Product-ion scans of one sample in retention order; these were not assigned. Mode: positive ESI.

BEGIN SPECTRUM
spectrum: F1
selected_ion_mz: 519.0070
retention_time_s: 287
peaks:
184.0735 [999]
424.4780 [839]
371.1098 [562]
207.1455 [510]
376.4640 [501]
394.1494 [501]
451.4882 [501]
374.6581 [497]
273.1817 [471]
386.9865 [454]
END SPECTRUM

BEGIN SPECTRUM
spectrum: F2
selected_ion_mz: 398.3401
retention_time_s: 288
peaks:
398.3434 [999]
269.1081 [102]
192.0227 [75]
275.1990 [66]
396.3288 [64]
262.2222 [58]
202.9882 [57]
349.1070 [57]
247.0831 [55]
380.2152 [54]
END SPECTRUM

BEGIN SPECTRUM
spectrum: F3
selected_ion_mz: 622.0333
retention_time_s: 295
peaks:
622.0294 [999]
184.0782 [412]
462.2057 [239]
376.2026 [185]
524.2925 [178]
297.1283 [168]
217.1475 [165]
564.3015 [164]
540.0041 [160]
325.1667 [159]
END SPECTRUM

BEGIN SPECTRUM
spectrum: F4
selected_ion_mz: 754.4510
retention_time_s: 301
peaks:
184.0723 [999]
711.9495 [185]
582.2993 [128]
636.3510 [88]
448.6848 [72]
545.5046 [66]
323.1757 [57]
521.9368 [56]
608.3189 [56]
316.9992 [55]
END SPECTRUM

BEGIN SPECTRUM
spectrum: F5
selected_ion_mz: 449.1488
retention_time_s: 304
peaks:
337.0251 [999]
393.0883 [197]
239.0417 [127]
338.0266 [120]
412.1524 [104]
236.1248 [98]
394.0879 [78]
321.9798 [66]
339.0189 [63]
208.8580 [63]
END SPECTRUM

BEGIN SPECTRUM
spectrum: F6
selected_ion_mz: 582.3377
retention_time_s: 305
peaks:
184.0729 [999]
582.3452 [613]
417.1767 [225]
481.7581 [221]
241.0616 [218]
303.1082 [202]
352.1485 [197]
558.2026 [177]
431.1270 [172]
365.0606 [158]
END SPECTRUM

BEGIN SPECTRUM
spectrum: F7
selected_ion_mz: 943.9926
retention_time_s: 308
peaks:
943.9922 [999]
184.0745 [165]
478.0386 [162]
852.8915 [157]
381.0760 [150]
698.1365 [146]
918.8633 [127]
635.1295 [123]
717.4340 [121]
533.0592 [116]
END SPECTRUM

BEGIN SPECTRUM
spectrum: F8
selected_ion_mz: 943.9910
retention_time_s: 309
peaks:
943.9877 [999]
771.2468 [156]
890.3508 [150]
737.4458 [140]
565.9949 [137]
766.8987 [132]
561.9851 [125]
397.0729 [124]
894.4232 [119]
367.9424 [113]
END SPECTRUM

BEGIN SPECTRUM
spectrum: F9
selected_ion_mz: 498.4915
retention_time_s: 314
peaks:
184.0721 [999]
189.1639 [329]
217.8193 [247]
309.1415 [233]
424.4723 [233]
326.1511 [229]
249.0218 [204]
448.2701 [204]
406.1108 [192]
413.2280 [190]
END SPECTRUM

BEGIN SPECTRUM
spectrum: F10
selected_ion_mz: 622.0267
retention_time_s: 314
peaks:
622.0275 [999]
184.0723 [393]
447.5423 [193]
607.2740 [190]
280.1260 [187]
244.0876 [178]
425.0930 [171]
540.2535 [163]
540.0154 [162]
477.9791 [157]
END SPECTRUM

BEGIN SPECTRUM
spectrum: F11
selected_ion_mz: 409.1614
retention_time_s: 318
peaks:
409.1645 [999]
289.1033 [182]
363.9943 [133]
263.1749 [119]
380.2222 [116]
368.9900 [113]
327.0079 [106]
393.2177 [99]
181.0373 [97]
229.0790 [95]
END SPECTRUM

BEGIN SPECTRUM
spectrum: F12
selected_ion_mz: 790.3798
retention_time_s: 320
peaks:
387.1790 [999]
409.1607 [899]
267.1214 [402]
388.1827 [290]
268.1264 [115]
184.0737 [81]
369.1665 [46]
281.0988 [38]
249.1113 [34]
387.2455 [32]
END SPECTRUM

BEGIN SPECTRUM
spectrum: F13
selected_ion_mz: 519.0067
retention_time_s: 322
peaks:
184.0710 [999]
424.4737 [294]
395.4797 [266]
327.0560 [252]
305.0986 [198]
371.2198 [197]
386.4717 [190]
491.1750 [176]
498.4880 [172]
503.2487 [171]
END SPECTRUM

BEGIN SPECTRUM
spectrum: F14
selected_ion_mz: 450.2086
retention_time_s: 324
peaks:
390.1902 [999]
450.2140 [644]
184.0732 [549]
330.1653 [368]
391.1962 [340]
210.1232 [213]
188.1462 [171]
298.8110 [142]
271.1592 [129]
331.1849 [129]
END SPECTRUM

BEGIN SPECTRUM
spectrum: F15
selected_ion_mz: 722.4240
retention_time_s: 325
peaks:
184.0721 [999]
719.4164 [153]
185.0782 [150]
367.2448 [148]
465.1678 [137]
646.2944 [131]
618.3406 [130]
530.7294 [120]
213.1412 [119]
483.0820 [119]
END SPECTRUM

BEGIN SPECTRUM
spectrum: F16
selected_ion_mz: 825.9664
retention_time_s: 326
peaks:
825.9727 [999]
184.0731 [350]
322.1071 [244]
707.4802 [201]
441.2813 [187]
486.6942 [182]
685.4529 [182]
486.2598 [180]
639.4573 [178]
643.0130 [174]
END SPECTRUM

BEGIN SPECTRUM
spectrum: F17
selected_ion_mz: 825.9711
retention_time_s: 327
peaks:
825.9613 [999]
184.0786 [333]
625.8321 [175]
729.4346 [142]
367.2515 [135]
579.2737 [131]
425.0494 [126]
233.1443 [119]
401.1648 [115]
669.3279 [114]
END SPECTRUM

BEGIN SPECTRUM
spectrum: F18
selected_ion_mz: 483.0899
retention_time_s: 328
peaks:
391.0436 [999]
392.0461 [751]
483.0860 [471]
207.1000 [288]
198.1020 [240]
423.0724 [210]
184.0755 [209]
363.0507 [162]
229.0532 [146]
256.9484 [146]
END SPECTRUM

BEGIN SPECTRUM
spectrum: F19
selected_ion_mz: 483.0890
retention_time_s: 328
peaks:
391.0429 [999]
392.0437 [210]
346.0461 [111]
423.0725 [108]
285.1031 [105]
242.9426 [97]
183.0883 [82]
445.1920 [82]
242.0652 [81]
295.1673 [81]
END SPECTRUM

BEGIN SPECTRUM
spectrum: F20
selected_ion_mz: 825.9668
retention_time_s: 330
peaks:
825.9674 [999]
184.0708 [344]
821.9976 [240]
428.1356 [168]
604.0634 [164]
185.0819 [162]
405.1818 [159]
583.7512 [145]
678.0897 [136]
468.7638 [132]
END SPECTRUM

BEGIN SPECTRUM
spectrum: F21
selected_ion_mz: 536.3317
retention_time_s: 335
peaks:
184.0714 [999]
448.8215 [167]
449.2934 [157]
445.3200 [147]
416.2030 [140]
333.1128 [139]
484.1028 [133]
263.1823 [130]
425.2666 [129]
518.3406 [129]
END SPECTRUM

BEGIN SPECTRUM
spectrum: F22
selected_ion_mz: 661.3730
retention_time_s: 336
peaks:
207.0993 [999]
283.1511 [781]
177.0881 [537]
208.0996 [202]
523.4715 [169]
284.1524 [108]
184.0808 [103]
253.1359 [89]
422.6830 [88]
362.6817 [76]
END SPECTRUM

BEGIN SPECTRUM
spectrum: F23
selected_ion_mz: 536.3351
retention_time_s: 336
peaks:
184.0744 [999]
346.1206 [213]
279.1346 [190]
177.9393 [168]
397.8848 [147]
440.2041 [147]
508.3570 [145]
279.1684 [139]
243.0510 [136]
240.0226 [135]
END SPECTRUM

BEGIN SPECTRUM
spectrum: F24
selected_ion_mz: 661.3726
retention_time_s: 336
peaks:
207.0960 [999]
177.0877 [811]
283.1468 [708]
239.1289 [308]
184.0799 [303]
208.0984 [264]
523.4677 [220]
494.2861 [184]
508.9453 [178]
249.1506 [164]
END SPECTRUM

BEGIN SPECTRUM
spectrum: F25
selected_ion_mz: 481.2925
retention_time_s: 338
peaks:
481.2882 [999]
184.0705 [247]
380.9974 [161]
203.0245 [145]
275.0742 [141]
250.8668 [132]
234.9827 [118]
196.1766 [116]
268.1207 [113]
391.2213 [113]
END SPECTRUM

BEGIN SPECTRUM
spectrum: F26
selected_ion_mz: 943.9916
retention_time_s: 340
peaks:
943.9874 [999]
922.0219 [181]
591.1836 [151]
529.3077 [143]
597.1902 [139]
613.7966 [138]
493.0202 [136]
763.3568 [135]
426.1503 [131]
887.3586 [127]
END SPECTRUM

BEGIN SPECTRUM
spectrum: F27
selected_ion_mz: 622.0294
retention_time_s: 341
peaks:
622.0276 [999]
323.2254 [201]
414.8327 [177]
382.1891 [173]
195.0932 [149]
580.0475 [141]
448.2411 [140]
370.1171 [130]
184.0910 [129]
282.2043 [116]
END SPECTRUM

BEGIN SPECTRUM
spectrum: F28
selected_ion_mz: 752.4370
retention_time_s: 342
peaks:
184.0720 [999]
711.9768 [165]
499.7722 [135]
256.1312 [133]
390.6745 [122]
370.1675 [106]
272.2232 [102]
373.1095 [101]
721.4142 [101]
735.4818 [95]
END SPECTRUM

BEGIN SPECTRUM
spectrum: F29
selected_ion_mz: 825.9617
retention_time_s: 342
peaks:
825.9595 [999]
646.6481 [233]
331.1573 [220]
184.0755 [216]
333.8766 [199]
699.3932 [192]
758.3541 [185]
503.2899 [184]
728.4465 [177]
815.7427 [174]
END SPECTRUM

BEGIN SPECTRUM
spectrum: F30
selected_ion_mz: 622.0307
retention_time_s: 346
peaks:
622.0303 [999]
245.1525 [259]
184.0717 [200]
514.2056 [167]
594.3334 [158]
331.7314 [153]
339.1059 [150]
507.0403 [145]
527.2880 [145]
434.1635 [136]
END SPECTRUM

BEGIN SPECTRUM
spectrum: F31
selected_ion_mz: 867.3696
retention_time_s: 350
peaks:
453.1690 [999]
184.0721 [372]
437.1965 [251]
455.1665 [155]
454.1713 [148]
300.0919 [84]
599.2865 [76]
536.7048 [72]
535.2404 [68]
662.2787 [67]
END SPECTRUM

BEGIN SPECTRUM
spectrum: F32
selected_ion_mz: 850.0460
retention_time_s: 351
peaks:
808.0001 [999]
809.0079 [215]
437.1921 [184]
299.2621 [44]
438.1927 [39]
497.1430 [31]
621.5659 [31]
675.9730 [31]
809.9836 [31]
509.7535 [30]
END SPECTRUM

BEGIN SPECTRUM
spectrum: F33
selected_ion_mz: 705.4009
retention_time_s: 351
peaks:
207.0982 [999]
283.1531 [595]
177.0857 [374]
184.0735 [341]
208.0995 [212]
284.1480 [100]
329.1920 [73]
561.4869 [62]
438.1940 [51]
387.7347 [51]
END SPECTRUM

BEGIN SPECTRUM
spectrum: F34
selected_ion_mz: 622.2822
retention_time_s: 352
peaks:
562.2630 [999]
622.2833 [943]
184.0713 [390]
502.2410 [343]
240.1720 [341]
563.2632 [330]
442.2167 [199]
262.1577 [163]
430.4127 [136]
443.2187 [129]
END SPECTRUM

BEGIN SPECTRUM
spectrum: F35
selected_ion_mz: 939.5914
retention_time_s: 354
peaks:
481.2917 [999]
482.2957 [289]
483.3001 [103]
346.2068 [67]
492.5314 [66]
924.4974 [66]
665.0134 [59]
428.7164 [59]
479.7404 [59]
593.2011 [58]
END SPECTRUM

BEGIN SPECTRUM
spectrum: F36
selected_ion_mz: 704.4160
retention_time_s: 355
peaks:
184.0720 [999]
561.4888 [121]
704.4167 [115]
220.0476 [101]
563.4984 [95]
427.0684 [85]
519.1683 [84]
613.2790 [84]
183.9292 [80]
648.4360 [80]
END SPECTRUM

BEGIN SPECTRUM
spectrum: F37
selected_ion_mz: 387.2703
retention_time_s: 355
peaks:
387.2708 [999]
210.9687 [126]
200.0900 [78]
371.2938 [73]
258.1799 [63]
369.1871 [54]
258.0365 [53]
292.1937 [52]
220.0843 [50]
215.1404 [49]
END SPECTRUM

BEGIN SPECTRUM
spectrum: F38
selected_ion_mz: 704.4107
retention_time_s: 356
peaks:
184.0724 [999]
185.0775 [139]
207.0924 [139]
561.4933 [80]
246.1612 [78]
184.1171 [72]
655.2623 [69]
379.8466 [66]
224.0933 [61]
433.2180 [61]
END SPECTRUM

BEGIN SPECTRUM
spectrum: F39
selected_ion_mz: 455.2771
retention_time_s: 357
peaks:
205.0874 [999]
187.0713 [146]
206.0935 [112]
263.1241 [84]
294.8040 [68]
185.0462 [60]
211.1462 [60]
412.2188 [58]
173.0617 [52]
262.2129 [52]
END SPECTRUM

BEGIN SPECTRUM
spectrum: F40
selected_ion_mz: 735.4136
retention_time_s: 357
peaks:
207.0990 [999]
184.0755 [377]
283.1481 [267]
253.1380 [183]
208.0979 [162]
461.1768 [112]
563.5067 [92]
634.6693 [90]
359.2307 [79]
384.8823 [77]
END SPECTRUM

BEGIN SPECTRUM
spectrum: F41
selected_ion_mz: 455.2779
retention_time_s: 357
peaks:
205.0867 [999]
187.0771 [209]
184.0752 [175]
206.0892 [149]
267.0884 [139]
263.1829 [86]
247.0857 [80]
353.1171 [77]
302.8553 [76]
287.2603 [74]
END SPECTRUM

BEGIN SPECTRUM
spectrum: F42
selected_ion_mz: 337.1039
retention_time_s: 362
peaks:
337.1013 [999]
184.0688 [178]
256.2629 [158]
334.2752 [143]
173.1281 [139]
335.2633 [136]
225.1061 [133]
285.0316 [133]
265.1479 [111]
320.0847 [110]
END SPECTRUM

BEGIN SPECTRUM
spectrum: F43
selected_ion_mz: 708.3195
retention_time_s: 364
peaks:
708.3210 [999]
184.0730 [895]
648.2967 [571]
266.1885 [308]
337.0995 [300]
588.2828 [207]
397.2572 [170]
649.3052 [170]
528.2491 [160]
472.2289 [112]
END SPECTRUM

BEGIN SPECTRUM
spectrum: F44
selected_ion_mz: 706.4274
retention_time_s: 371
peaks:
184.0701 [999]
648.2957 [194]
649.2870 [131]
185.0795 [130]
427.0282 [127]
706.4324 [109]
473.5482 [109]
266.1935 [98]
490.1161 [95]
401.1682 [94]
END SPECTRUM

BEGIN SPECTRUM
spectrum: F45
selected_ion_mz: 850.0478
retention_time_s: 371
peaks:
807.9985 [999]
808.9985 [181]
184.0696 [122]
381.2584 [50]
203.1119 [35]
501.2540 [34]
515.7355 [31]
675.9634 [30]
491.2682 [29]
187.1091 [29]
END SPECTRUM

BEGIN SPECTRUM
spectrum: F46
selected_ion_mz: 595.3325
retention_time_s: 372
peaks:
353.1631 [999]
184.0737 [258]
335.1522 [204]
354.1638 [193]
433.2278 [163]
206.1219 [146]
549.1991 [145]
421.7985 [136]
274.1252 [133]
313.2746 [123]
END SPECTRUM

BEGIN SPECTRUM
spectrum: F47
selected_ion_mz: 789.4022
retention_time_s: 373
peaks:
352.2236 [999]
353.2244 [303]
292.2043 [275]
412.2509 [260]
734.3177 [250]
502.2735 [235]
674.3287 [235]
626.4672 [229]
402.2136 [223]
661.0248 [215]
END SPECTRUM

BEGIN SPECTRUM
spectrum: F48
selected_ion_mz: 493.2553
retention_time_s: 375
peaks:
493.2568 [999]
184.0745 [217]
474.1042 [214]
236.1695 [210]
250.9590 [200]
273.1071 [180]
478.3386 [180]
426.2796 [178]
415.2302 [176]
355.2193 [175]
END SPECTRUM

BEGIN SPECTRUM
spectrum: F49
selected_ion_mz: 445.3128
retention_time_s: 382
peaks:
445.3166 [999]
327.1601 [183]
396.2302 [169]
339.1035 [160]
306.1987 [138]
381.1130 [133]
309.1647 [129]
263.1777 [123]
222.9593 [118]
350.1236 [113]
END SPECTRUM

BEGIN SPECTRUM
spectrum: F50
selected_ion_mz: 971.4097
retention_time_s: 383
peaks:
971.4093 [999]
911.3842 [245]
184.0707 [232]
738.8279 [186]
503.4969 [184]
448.1914 [175]
489.5014 [175]
894.8727 [172]
902.4667 [172]
225.1246 [170]
END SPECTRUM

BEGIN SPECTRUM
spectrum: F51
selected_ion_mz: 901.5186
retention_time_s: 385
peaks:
325.2716 [999]
575.5005 [269]
839.3990 [234]
205.1253 [187]
539.5612 [171]
797.8251 [166]
366.0273 [162]
184.0798 [160]
708.7269 [152]
189.1308 [147]
END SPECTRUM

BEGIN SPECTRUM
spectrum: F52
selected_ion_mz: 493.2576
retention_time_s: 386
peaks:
493.2529 [999]
184.0746 [191]
191.1138 [72]
289.7166 [64]
456.3682 [62]
370.1622 [61]
234.1448 [60]
185.0759 [59]
491.2738 [59]
273.1145 [58]
END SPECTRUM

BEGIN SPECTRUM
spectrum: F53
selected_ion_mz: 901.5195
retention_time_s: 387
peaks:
325.2700 [999]
575.4993 [642]
184.0717 [424]
712.8661 [245]
326.2805 [233]
715.4592 [216]
768.7278 [210]
632.6844 [204]
645.3116 [193]
573.7707 [191]
END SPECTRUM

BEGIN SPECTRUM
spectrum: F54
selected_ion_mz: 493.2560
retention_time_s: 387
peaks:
493.2546 [999]
184.0732 [272]
408.2819 [110]
351.2173 [109]
236.1497 [105]
300.9352 [103]
202.1935 [93]
440.1777 [92]
185.0724 [81]
489.2422 [77]
END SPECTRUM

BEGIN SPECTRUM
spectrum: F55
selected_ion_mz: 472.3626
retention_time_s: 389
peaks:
236.1497 [999]
472.3690 [631]
237.1517 [353]
454.3572 [315]
429.7829 [102]
184.0737 [90]
194.1009 [90]
270.1644 [85]
256.9341 [81]
353.1931 [81]
END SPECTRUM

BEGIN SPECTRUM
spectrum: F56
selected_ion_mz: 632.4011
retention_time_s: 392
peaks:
434.3206 [999]
404.3129 [596]
571.2567 [507]
376.3329 [317]
280.2636 [234]
452.3329 [228]
630.3783 [228]
435.3267 [205]
449.1006 [199]
322.2799 [197]
END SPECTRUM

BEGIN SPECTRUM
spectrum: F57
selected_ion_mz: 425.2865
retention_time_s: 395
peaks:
425.2803 [999]
202.1013 [235]
231.1376 [231]
239.1711 [212]
255.1486 [208]
194.0351 [202]
268.2675 [186]
310.0588 [184]
234.1607 [182]
241.1459 [178]
END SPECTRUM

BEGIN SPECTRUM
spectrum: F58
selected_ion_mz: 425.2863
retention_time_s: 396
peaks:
425.2853 [999]
237.1443 [187]
210.0434 [179]
335.1919 [175]
184.0683 [170]
363.1899 [141]
373.1470 [136]
286.1884 [133]
371.1986 [125]
264.9419 [122]
END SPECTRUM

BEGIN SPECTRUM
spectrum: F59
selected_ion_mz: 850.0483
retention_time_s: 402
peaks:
807.9980 [999]
809.0125 [150]
184.0701 [120]
393.2559 [52]
675.9818 [40]
535.4658 [36]
277.2083 [36]
810.0087 [30]
814.0300 [30]
538.7614 [30]
END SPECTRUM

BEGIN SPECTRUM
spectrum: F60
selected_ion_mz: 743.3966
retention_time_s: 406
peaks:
483.3664 [999]
484.3685 [471]
184.0712 [469]
239.2326 [175]
313.2787 [150]
265.1053 [142]
604.5486 [140]
365.1395 [123]
603.5267 [121]
249.0343 [109]
END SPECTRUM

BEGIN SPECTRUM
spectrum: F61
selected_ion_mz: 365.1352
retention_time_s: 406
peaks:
365.1333 [999]
268.1802 [136]
243.1089 [112]
347.1698 [99]
213.0808 [97]
267.2056 [91]
219.0171 [88]
255.2140 [85]
255.2394 [84]
327.1805 [82]
END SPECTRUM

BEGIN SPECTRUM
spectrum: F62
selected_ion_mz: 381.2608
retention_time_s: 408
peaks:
381.2612 [999]
237.1540 [105]
350.2112 [95]
363.2621 [95]
241.1906 [92]
259.1269 [92]
331.2078 [92]
362.1509 [92]
236.1519 [90]
200.1236 [88]
END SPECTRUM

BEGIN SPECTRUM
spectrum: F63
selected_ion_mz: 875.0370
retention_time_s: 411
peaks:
512.3110 [999]
612.4097 [827]
413.2389 [672]
824.4825 [663]
184.0747 [585]
523.3251 [541]
873.5255 [461]
840.5322 [407]
625.3546 [377]
725.4269 [377]
END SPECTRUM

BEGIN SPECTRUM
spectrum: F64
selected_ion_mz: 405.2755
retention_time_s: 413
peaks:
290.2075 [999]
184.0782 [517]
364.2441 [378]
291.2213 [186]
345.2458 [168]
234.0527 [163]
367.1891 [163]
331.2172 [155]
391.2772 [152]
185.0737 [139]
END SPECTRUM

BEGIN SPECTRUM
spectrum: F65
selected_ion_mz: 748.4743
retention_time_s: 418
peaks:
184.0721 [999]
709.5466 [316]
362.1667 [179]
239.1692 [171]
437.8724 [170]
575.5104 [160]
667.3181 [149]
292.2486 [143]
468.2556 [143]
186.0824 [142]
END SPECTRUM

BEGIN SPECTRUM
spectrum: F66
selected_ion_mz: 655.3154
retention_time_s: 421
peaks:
599.2468 [999]
369.1817 [724]
543.1887 [712]
313.1187 [447]
487.1176 [388]
600.2469 [385]
227.0436 [316]
184.0735 [314]
331.1320 [254]
381.2388 [237]
END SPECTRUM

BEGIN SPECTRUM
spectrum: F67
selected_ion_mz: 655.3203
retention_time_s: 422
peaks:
543.1891 [999]
313.1206 [850]
599.2496 [713]
544.1896 [379]
283.1077 [312]
227.0490 [297]
299.0547 [270]
369.1804 [247]
600.2573 [218]
568.6384 [201]
END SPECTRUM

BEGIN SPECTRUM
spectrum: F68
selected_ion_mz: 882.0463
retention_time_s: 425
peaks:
512.3101 [999]
739.4359 [808]
612.4052 [687]
839.5282 [652]
878.5233 [374]
838.5151 [343]
414.2422 [338]
498.2852 [333]
725.4177 [326]
740.4483 [303]
END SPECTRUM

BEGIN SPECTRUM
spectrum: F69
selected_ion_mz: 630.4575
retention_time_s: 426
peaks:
612.4426 [999]
474.3752 [464]
236.1508 [434]
613.4612 [292]
614.4437 [157]
374.2189 [147]
333.1450 [124]
337.0981 [114]
456.3578 [113]
348.2222 [110]
END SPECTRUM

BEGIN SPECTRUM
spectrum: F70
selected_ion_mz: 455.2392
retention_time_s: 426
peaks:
455.2389 [999]
218.1592 [120]
186.0923 [113]
179.0703 [109]
215.1087 [109]
175.0763 [107]
346.2169 [107]
220.0187 [104]
220.1278 [103]
238.1407 [102]
END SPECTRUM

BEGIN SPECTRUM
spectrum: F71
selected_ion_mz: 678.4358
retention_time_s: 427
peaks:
184.0726 [999]
535.4712 [481]
247.2005 [149]
536.4752 [149]
291.2338 [143]
209.1185 [109]
522.3595 [77]
605.0038 [77]
365.3109 [74]
411.3571 [73]
END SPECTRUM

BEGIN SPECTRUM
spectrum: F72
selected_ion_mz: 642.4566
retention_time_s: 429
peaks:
642.4578 [999]
639.4080 [580]
640.4014 [374]
472.3651 [324]
406.2414 [264]
454.3545 [118]
624.4480 [99]
640.4539 [98]
473.3696 [96]
625.4374 [92]
END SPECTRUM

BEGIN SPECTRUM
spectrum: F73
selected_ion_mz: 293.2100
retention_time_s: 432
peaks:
293.2104 [999]
275.1978 [101]
248.1107 [67]
237.1461 [58]
249.1857 [42]
END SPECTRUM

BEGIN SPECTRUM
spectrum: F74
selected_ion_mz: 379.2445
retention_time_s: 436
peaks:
379.2462 [999]
193.1183 [267]
293.2322 [179]
308.2345 [155]
286.1619 [150]
229.1053 [143]
321.2002 [143]
214.0537 [126]
261.1381 [124]
256.2064 [122]
END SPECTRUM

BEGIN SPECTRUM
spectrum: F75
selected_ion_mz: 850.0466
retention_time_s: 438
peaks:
808.0011 [999]
184.0734 [221]
809.0052 [168]
675.9783 [67]
587.4611 [60]
763.5130 [57]
233.9978 [49]
795.4586 [49]
669.4638 [48]
791.8915 [47]
END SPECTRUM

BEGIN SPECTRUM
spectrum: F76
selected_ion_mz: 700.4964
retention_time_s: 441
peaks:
700.4974 [999]
474.3765 [328]
561.4882 [309]
184.0723 [215]
697.4482 [214]
379.2540 [165]
698.4857 [163]
475.3863 [159]
682.4875 [153]
462.2671 [146]
END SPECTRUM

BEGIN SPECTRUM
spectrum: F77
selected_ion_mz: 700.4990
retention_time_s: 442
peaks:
700.4944 [999]
561.4841 [439]
379.2433 [422]
474.3783 [312]
462.2673 [226]
475.3828 [183]
600.4587 [149]
682.4814 [143]
184.0713 [138]
347.2128 [131]
END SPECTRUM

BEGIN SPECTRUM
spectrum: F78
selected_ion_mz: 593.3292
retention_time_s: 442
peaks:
593.3281 [999]
184.0691 [49]
382.2003 [43]
383.6993 [38]
361.1484 [38]
323.1826 [37]
275.2235 [36]
407.2849 [35]
367.1209 [33]
308.1851 [33]
END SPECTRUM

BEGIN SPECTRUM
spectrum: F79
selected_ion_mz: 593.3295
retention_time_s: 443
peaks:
593.3311 [999]
591.3428 [64]
509.2722 [52]
407.2741 [46]
351.2408 [46]
317.1458 [44]
189.1595 [37]
293.2150 [37]
314.2660 [35]
508.3346 [33]
END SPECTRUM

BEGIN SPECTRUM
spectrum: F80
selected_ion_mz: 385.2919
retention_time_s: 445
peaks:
369.1255 [999]
370.1287 [244]
385.2926 [208]
261.0657 [132]
243.0557 [84]
189.0273 [53]
279.0786 [44]
181.0986 [41]
256.1200 [37]
262.0709 [26]
END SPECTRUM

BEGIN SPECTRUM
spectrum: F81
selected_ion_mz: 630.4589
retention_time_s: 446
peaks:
630.4558 [999]
474.3787 [365]
392.2267 [228]
475.3802 [101]
236.1500 [90]
374.2141 [81]
612.4445 [78]
613.4561 [55]
476.3837 [45]
393.2324 [41]
END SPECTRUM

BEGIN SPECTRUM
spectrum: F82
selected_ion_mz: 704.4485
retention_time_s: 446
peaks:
184.0728 [999]
561.4911 [260]
562.4841 [113]
337.1007 [81]
185.0749 [70]
369.1220 [70]
702.4808 [55]
256.9961 [53]
252.2373 [51]
622.7652 [51]
END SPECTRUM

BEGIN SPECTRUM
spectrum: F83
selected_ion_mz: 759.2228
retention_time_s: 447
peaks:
391.1026 [999]
184.0751 [504]
617.5501 [431]
497.3774 [258]
391.3332 [233]
618.5490 [233]
387.2008 [196]
292.8148 [183]
756.5195 [181]
487.3504 [170]
END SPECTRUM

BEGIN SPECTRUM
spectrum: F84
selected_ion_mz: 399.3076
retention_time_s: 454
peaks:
399.3082 [999]
236.1519 [145]
334.1246 [57]
311.0620 [55]
219.1793 [53]
373.2371 [47]
323.3367 [44]
202.1664 [43]
231.0676 [38]
321.2686 [31]
END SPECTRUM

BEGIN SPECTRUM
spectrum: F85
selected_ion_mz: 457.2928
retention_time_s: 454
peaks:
457.2886 [999]
455.3135 [211]
184.0733 [166]
224.1336 [159]
309.1816 [156]
454.4146 [127]
387.3132 [124]
439.3650 [123]
261.1251 [116]
350.2158 [115]
END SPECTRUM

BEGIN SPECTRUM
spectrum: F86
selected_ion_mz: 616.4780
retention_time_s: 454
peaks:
616.4776 [999]
474.3794 [442]
378.2476 [204]
475.3831 [153]
236.1487 [138]
360.2373 [72]
379.2496 [70]
456.3681 [43]
476.3824 [33]
361.2431 [27]
END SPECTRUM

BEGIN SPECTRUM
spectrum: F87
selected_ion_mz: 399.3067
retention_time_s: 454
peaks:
399.3068 [999]
184.0725 [128]
294.9838 [95]
200.1445 [82]
282.9269 [81]
233.0742 [76]
258.0278 [69]
270.2190 [57]
298.1898 [55]
244.1304 [50]
END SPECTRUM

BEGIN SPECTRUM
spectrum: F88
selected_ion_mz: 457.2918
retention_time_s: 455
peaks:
457.2893 [999]
281.1917 [136]
283.2206 [118]
282.1641 [117]
241.1613 [111]
226.1453 [106]
313.2082 [106]
305.1390 [99]
199.1097 [96]
224.0167 [96]
END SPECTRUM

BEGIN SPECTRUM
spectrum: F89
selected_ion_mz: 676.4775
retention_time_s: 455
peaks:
184.0729 [999]
535.4697 [398]
313.2731 [332]
245.1374 [320]
227.1270 [276]
483.3632 [242]
536.4694 [192]
314.2751 [121]
537.4845 [109]
185.0749 [96]
END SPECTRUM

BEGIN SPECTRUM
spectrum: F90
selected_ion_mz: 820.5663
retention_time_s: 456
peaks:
184.0731 [999]
770.5386 [110]
237.2225 [82]
430.2552 [82]
648.4166 [72]
734.4675 [57]
818.5179 [56]
414.2172 [56]
798.5976 [55]
817.3837 [51]
END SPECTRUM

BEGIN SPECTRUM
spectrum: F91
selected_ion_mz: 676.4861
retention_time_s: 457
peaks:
184.0717 [999]
535.4690 [536]
536.4764 [381]
245.1359 [271]
313.2736 [195]
674.4785 [113]
219.2085 [111]
314.2758 [103]
577.5244 [101]
311.2577 [96]
END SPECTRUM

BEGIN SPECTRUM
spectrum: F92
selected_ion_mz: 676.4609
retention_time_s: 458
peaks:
184.0733 [999]
535.4733 [656]
536.4674 [156]
674.4753 [96]
676.4549 [81]
536.5079 [80]
185.0735 [75]
537.4806 [71]
311.2578 [65]
227.1315 [49]
END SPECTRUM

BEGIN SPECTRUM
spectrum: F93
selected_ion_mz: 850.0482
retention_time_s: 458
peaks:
807.9997 [999]
184.0735 [517]
809.0055 [220]
299.2591 [86]
734.4615 [85]
790.4438 [64]
766.5220 [48]
675.9741 [48]
756.5785 [47]
846.5721 [47]
END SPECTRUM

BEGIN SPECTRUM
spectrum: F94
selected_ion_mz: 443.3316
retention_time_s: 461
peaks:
443.3351 [999]
274.2268 [57]
350.3107 [55]
313.2085 [51]
401.2195 [45]
255.2116 [44]
323.2436 [44]
357.0977 [41]
263.1630 [39]
266.1255 [37]
END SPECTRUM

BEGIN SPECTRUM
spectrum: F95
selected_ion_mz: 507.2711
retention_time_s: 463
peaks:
507.2663 [999]
358.9402 [115]
323.2035 [92]
343.7733 [83]
388.7526 [83]
477.0609 [83]
361.2595 [80]
407.1907 [79]
195.1483 [78]
231.1556 [78]
END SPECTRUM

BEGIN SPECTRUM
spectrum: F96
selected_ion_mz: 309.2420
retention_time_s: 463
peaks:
293.1753 [999]
277.2100 [442]
278.2271 [398]
181.1491 [343]
236.1400 [313]
292.1614 [313]
228.2300 [306]
230.1555 [269]
268.2975 [269]
218.8636 [247]
END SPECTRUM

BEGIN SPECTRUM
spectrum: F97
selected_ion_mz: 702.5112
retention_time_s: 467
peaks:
702.5159 [999]
561.4966 [345]
474.3765 [313]
464.2836 [251]
602.4781 [219]
700.4539 [182]
184.0751 [171]
562.4859 [139]
446.2712 [123]
652.4788 [122]
END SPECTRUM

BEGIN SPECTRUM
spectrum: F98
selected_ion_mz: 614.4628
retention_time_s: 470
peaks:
614.4615 [999]
474.3765 [309]
376.2319 [205]
236.1521 [160]
331.2241 [105]
475.3838 [83]
358.2183 [66]
377.2303 [57]
332.2314 [53]
250.1300 [37]
END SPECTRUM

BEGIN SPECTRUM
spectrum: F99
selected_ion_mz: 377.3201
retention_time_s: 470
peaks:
377.3156 [999]
254.1979 [191]
199.1552 [177]
197.1330 [157]
291.1011 [146]
236.1531 [140]
279.2266 [140]
368.3478 [130]
281.0258 [123]
361.1662 [99]
END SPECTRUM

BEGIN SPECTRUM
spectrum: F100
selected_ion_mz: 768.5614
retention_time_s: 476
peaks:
570.4797 [999]
290.2463 [723]
184.0711 [652]
280.2636 [633]
263.2368 [462]
308.2577 [329]
571.4897 [298]
765.4776 [264]
541.4829 [242]
729.4518 [237]
END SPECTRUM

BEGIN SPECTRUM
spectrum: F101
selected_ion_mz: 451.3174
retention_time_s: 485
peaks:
451.3196 [999]
337.1357 [113]
233.1575 [109]
268.2562 [103]
236.1731 [98]
384.4443 [96]
201.1611 [92]
271.2092 [92]
278.2544 [91]
344.2159 [91]
END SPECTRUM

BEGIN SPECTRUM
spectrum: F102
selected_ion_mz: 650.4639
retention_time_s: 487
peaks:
563.3900 [999]
564.3983 [266]
184.0699 [197]
369.3025 [160]
509.4490 [137]
510.4518 [134]
615.4547 [103]
185.1364 [82]
601.2875 [81]
189.0878 [80]
END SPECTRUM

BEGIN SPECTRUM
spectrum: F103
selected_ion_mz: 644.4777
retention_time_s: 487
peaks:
644.4736 [999]
333.2384 [938]
474.3763 [662]
642.4902 [369]
406.2402 [348]
334.2406 [220]
236.1480 [165]
407.2414 [126]
475.3953 [114]
404.2607 [99]
END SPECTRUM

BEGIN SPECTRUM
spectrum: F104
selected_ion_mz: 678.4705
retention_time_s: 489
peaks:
184.0716 [999]
535.4696 [388]
537.4871 [117]
536.4816 [110]
678.4649 [85]
589.4130 [83]
385.3066 [82]
225.2170 [71]
333.2362 [54]
538.4851 [50]
END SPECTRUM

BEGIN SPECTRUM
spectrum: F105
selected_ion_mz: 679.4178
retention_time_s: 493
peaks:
679.4195 [999]
535.4698 [242]
537.4886 [107]
536.4756 [102]
184.0710 [98]
225.2203 [54]
403.3159 [44]
538.4860 [40]
267.1207 [38]
383.3256 [35]
END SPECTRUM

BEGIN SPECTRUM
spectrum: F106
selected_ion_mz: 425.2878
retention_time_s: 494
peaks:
425.2856 [999]
255.1738 [93]
319.2316 [61]
301.1801 [60]
184.0703 [57]
375.3009 [54]
243.1648 [42]
197.1362 [42]
363.2464 [41]
185.0966 [40]
END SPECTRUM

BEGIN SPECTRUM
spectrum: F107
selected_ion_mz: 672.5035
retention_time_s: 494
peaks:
672.5022 [999]
502.4091 [310]
369.1837 [191]
406.2439 [139]
535.4756 [132]
388.2315 [84]
184.0703 [67]
557.2014 [66]
613.2710 [62]
484.3914 [55]
END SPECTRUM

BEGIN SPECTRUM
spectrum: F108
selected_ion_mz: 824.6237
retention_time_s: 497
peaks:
774.5855 [999]
184.0728 [665]
706.5270 [422]
652.4817 [349]
756.5698 [305]
775.5897 [270]
707.5269 [259]
776.5800 [254]
498.3716 [253]
822.0217 [187]
END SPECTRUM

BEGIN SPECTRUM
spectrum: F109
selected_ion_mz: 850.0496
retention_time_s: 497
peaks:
184.0732 [999]
807.9985 [658]
809.0024 [135]
847.5995 [89]
798.5709 [71]
185.0741 [67]
780.5537 [61]
759.5357 [56]
760.5522 [55]
734.4725 [52]
END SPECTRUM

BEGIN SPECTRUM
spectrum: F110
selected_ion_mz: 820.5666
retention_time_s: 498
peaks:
184.0733 [999]
820.5644 [151]
774.5858 [146]
818.5536 [76]
652.4864 [54]
524.4826 [52]
185.0754 [49]
706.5213 [47]
788.5931 [46]
498.3875 [45]
END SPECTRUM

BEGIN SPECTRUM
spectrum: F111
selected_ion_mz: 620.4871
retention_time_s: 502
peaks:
620.4859 [999]
290.2123 [249]
313.2737 [131]
565.2422 [102]
433.1537 [68]
382.2563 [60]
566.2458 [56]
364.2473 [47]
253.1330 [45]
280.1888 [45]
END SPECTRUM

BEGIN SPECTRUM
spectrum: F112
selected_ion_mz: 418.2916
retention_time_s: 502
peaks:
418.2904 [999]
306.1656 [488]
236.1410 [105]
273.9856 [99]
188.1105 [78]
252.1225 [75]
218.1360 [71]
206.1102 [67]
260.1733 [66]
176.0856 [55]
END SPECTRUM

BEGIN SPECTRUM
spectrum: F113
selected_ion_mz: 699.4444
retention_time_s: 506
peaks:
699.4437 [999]
333.2043 [121]
561.4935 [61]
389.2259 [45]
562.4977 [39]
493.3550 [37]
339.2887 [35]
696.4794 [33]
697.4328 [33]
184.0799 [30]
END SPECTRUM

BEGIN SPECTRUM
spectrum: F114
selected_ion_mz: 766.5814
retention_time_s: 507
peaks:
766.5809 [999]
748.5682 [401]
749.5760 [280]
764.4915 [209]
474.3768 [203]
750.5793 [195]
763.5006 [171]
751.5878 [153]
549.4886 [137]
570.4891 [126]
END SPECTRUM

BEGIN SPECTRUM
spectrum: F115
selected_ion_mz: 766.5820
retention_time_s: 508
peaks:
766.5798 [999]
748.5674 [352]
750.5795 [212]
763.4895 [185]
184.0717 [132]
764.4940 [122]
280.2699 [113]
474.3869 [108]
764.5761 [98]
749.5820 [96]
END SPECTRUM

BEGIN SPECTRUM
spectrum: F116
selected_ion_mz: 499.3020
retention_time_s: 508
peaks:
499.3028 [999]
335.2182 [82]
336.2200 [30]
330.1831 [18]
497.3307 [17]
387.2215 [16]
497.3664 [16]
443.3100 [16]
367.3333 [15]
410.4370 [14]
END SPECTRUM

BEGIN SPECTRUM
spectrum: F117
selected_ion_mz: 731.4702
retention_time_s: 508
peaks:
731.4684 [999]
591.5410 [530]
592.5367 [219]
667.4998 [67]
427.2115 [59]
365.2372 [54]
593.5493 [50]
322.3126 [49]
339.2914 [49]
666.4933 [48]
END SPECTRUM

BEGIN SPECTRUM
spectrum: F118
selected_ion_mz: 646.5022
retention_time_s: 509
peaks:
646.5027 [999]
382.2582 [114]
335.2561 [94]
290.2117 [68]
339.2916 [65]
308.2289 [59]
364.2437 [58]
337.1040 [45]
453.1731 [41]
643.4811 [38]
END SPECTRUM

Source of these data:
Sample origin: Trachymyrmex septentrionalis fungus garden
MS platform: maXis
Material: fungus garden
Extract: dichloromethane/methanol
Method: C18 reversed phase, ESI, maXis Q-TOF
Title: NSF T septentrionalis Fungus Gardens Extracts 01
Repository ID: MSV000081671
